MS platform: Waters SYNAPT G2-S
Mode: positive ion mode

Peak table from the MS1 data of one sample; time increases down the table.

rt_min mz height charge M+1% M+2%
14.69 303.070 4.8e2 - - -
14.70 317.703 8.3e2 - - -
14.71 545.308 8.9e2 - - -
14.71 665.314 5.8e2 - - -
14.71 520.324 5.3e2 - - -
14.72 621.307 5.4e2 - - -
14.72 318.198 5.0e2 - - -
14.73 550.316 1.1e3 - - -
14.73 499.296 8.6e2 - - -
14.74 479.273 8.2e2 1 19 -
14.74 564.332 5.5e2 - - -
14.74 296.194 1.6e3 - - -
14.74 369.287 1.1e3 1 29 -
14.74 237.635 7.5e2 - - -
14.74 551.318 4.7e2 - - -
14.78 296.695 6.1e2 - - -
14.79 191.147 5.5e2 2 42 -
14.80 520.323 5.2e2 - - -
14.85 351.196 7.4e2 1 29 -
14.85 310.191 9.4e2 2 50 -
14.86 634.392 6.5e2 - - -
14.86 588.380 6.2e2 - - -
14.86 231.636 5.6e2 - - -
14.87 507.322 1.3e3 1 30 -
14.87 500.281 5.7e2 - - -
14.88 254.666 8.3e2 - - -
14.89 665.320 6.8e2 - - -
14.90 633.394 8.9e2 - - -
14.91 434.248 8.4e2 - - -
14.91 621.308 5.1e2 - - -
14.91 485.280 1.7e3 1 23 -
14.93 544.306 2.5e3 - - -
14.94 500.281 5.2e2 - - -
14.96 621.304 5.1e2 - - -
14.97 486.282 6.9e2 - - -
15.03 564.333 6.8e2 - - -
15.03 478.270 5.2e2 - - -
15.05 434.244 8.3e2 - - -
15.06 407.257 5.1e2 - - -
15.06 310.692 4.8e2 - - -
15.07 520.325 6.2e2 - - -
15.07 168.619 5.7e2 - - -
15.07 551.319 5.0e2 - - -
15.08 260.666 6.0e2 - - -
15.08 507.319 5.4e2 - - -
15.10 407.258 7.3e2 - - -
15.11 545.307 8.1e2 - - -
15.11 296.695 5.8e2 - - -
15.12 434.244 6.1e2 - - -
15.12 619.373 4.8e2 - - -
15.13 310.191 1.1e3 1 25 -
15.15 634.392 4.7e2 - - -
15.15 434.252 5.5e2 - - -
15.15 620.304 1.3e3 - - -
15.16 434.239 6.1e2 - - -
15.16 621.307 4.9e2 - - -
15.17 665.313 5.6e2 1 54 -
15.23 463.248 6.2e2 - - -
15.24 621.305 5.6e2 - - -
15.24 318.198 4.8e2 2 21 -
15.25 317.701 1.3e3 1 8 -
15.25 545.305 6.8e2 1 37 -
15.26 517.306 6.7e2 - - -
15.27 472.285 1.0e3 - - -
15.27 551.283 5.4e2 - - -
15.27 303.070 8.0e2 1 13 -
15.27 545.309 6.6e2 - - -
15.27 434.246 6.4e2 - - -
15.28 519.322 6.5e2 - - -
15.28 665.315 6.0e2 - - -
15.30 296.695 6.8e2 - - -
15.31 634.387 5.0e2 - - -
15.32 351.198 5.0e2 - - -
15.33 620.304 7.7e2 - - -
15.33 588.379 8.2e2 - - -
15.33 634.393 5.3e2 - - -
15.35 317.199 2.9e3 - - -
15.36 434.238 5.4e2 - - -
15.37 478.267 6.5e2 1 45 -
15.37 500.282 6.4e2 - - -
15.39 318.200 5.5e2 - - -
15.40 354.240 5.2e2 - - -
15.41 191.148 6.0e2 - - -
15.41 620.304 6.1e2 - - -
15.42 354.243 5.0e2 - - -
15.43 565.334 4.7e2 - - -
15.47 434.241 5.3e2 - - -
15.49 564.332 1.3e3 - - -
15.50 551.320 9.7e2 - - -
15.50 551.284 5.2e2 - - -
15.50 434.251 5.0e2 - - -
15.50 465.269 4.8e2 - - -
15.51 588.381 8.3e2 - - -
15.52 591.381 5.9e2 - - -
15.55 336.229 6.5e2 - - -
15.55 634.387 4.9e2 1 32 -
15.57 191.149 6.3e2 - - -
15.58 550.317 2.9e3 - - -
15.59 294.694 1.1e3 2 42 -
15.60 434.245 6.3e2 - - -
15.60 168.618 5.8e2 - - -
15.61 433.256 1.6e3 - - -
15.62 407.258 7.8e2 - - -
15.62 544.308 5.2e2 - - -
15.65 588.380 8.2e2 - - -
15.70 758.199 5.6e2 - - -
15.70 463.247 5.4e2 - - -
15.70 478.267 5.3e2 1 43 -
15.71 500.284 5.1e2 - - -
15.72 634.393 4.9e2 - - -
15.73 263.078 5.0e2 - - -
15.74 191.148 8.0e2 - - -
15.76 500.284 6.4e2 - - -
15.76 517.310 4.7e2 - - -
15.76 369.287 1.0e3 - - -
15.76 434.243 5.5e2 1 24 -
15.77 351.196 7.4e2 - - -
15.77 465.263 5.1e2 - - -
15.78 317.702 7.3e2 - - -
15.78 633.394 1.4e3 - - -
15.80 633.390 1.4e3 1 48 -
15.80 507.256 6.1e2 - - -
15.83 303.070 5.4e2 - - -
15.84 499.294 5.1e2 - - -
15.87 221.031 1.8e3 - - -
15.87 434.238 4.8e2 - - -
15.92 517.306 6.3e2 - - -
15.94 191.146 7.6e2 - - -
15.95 245.067 1.2e3 - - -
15.95 434.244 5.6e2 - - -
15.96 565.335 6.8e2 - - -
15.96 634.396 5.4e2 - - -
15.98 332.228 5.2e2 - - -
16.00 296.193 5.2e2 - - -
16.01 383.293 4.8e2 - - -
16.01 478.266 5.2e2 - - -
16.03 564.332 2.0e3 - - -
16.03 395.259 5.0e2 - - -
16.07 381.287 1.6e4 1 19 -
16.10 479.278 4.8e2 - - -
16.10 433.256 5.4e2 - - -
16.11 434.243 5.3e2 - - -
16.14 168.618 5.7e2 - - -
16.16 317.701 8.0e2 2 38 -
16.17 479.281 4.8e2 - - -
16.19 191.147 7.6e2 - - -
16.20 499.295 6.8e2 - - -
16.22 477.264 1.4e3 - - -
16.26 549.332 6.5e2 - - -
16.26 478.267 5.6e2 - - -
16.28 500.280 5.4e2 1 33 -
16.29 336.229 8.5e2 - - -
16.37 531.320 5.7e2 - - -
16.38 434.240 6.2e2 - - -
16.47 450.344 7.1e2 1 26 -
16.47 294.693 5.7e2 - - -
16.50 388.253 5.3e2 - - -
16.52 463.247 4.8e2 - - -
16.52 500.279 6.0e2 - - -
16.53 191.147 7.9e2 - - -
16.54 168.618 5.3e2 - - -
16.64 434.240 5.1e2 - - -
16.65 563.348 5.0e2 - - -
16.67 158.013 5.4e2 - - -
16.70 332.228 7.6e2 - - -
16.72 210.186 5.2e2 - - -
16.76 351.200 4.8e2 - - -
16.76 450.345 1.0e3 - - -
16.76 478.266 4.9e2 - - -
16.77 499.296 5.5e2 1 32 24
16.78 395.762 7.9e2 - - -
16.82 279.093 8.9e2 1 14 -
16.82 158.998 8.1e2 - - -
16.83 374.262 5.2e2 - - -
16.85 395.766 6.1e2 - - -
16.86 473.320 5.7e2 2 53 -
16.87 388.254 4.8e2 - - -
16.89 473.325 5.5e2 - - -
16.93 434.239 5.8e2 - - -
16.97 374.256 7.8e2 1 10 -
16.98 124.025 5.0e2 - - -
16.99 351.196 6.5e2 - - -
17.00 473.324 7.4e2 - - -
17.02 373.257 5.1e2 - - -
17.03 550.319 5.0e2 - - -
17.07 563.347 5.9e2 - - -
17.17 294.219 1.7e3 - - -
17.18 786.232 5.3e2 - - -
17.18 563.348 7.0e2 1 53 -
17.18 388.254 5.3e2 - - -
17.19 588.377 5.2e2 1 34 -
17.20 295.222 4.9e2 - - -
17.21 182.191 1.9e3 - - -
17.21 285.335 4.8e2 - - -
17.22 450.345 9.1e2 - - -
17.23 433.233 9.1e2 - - -
17.30 280.239 6.9e2 - - -
17.31 199.181 7.7e2 - - -
17.33 372.757 6.3e2 - - -
17.35 374.257 8.6e2 - - -
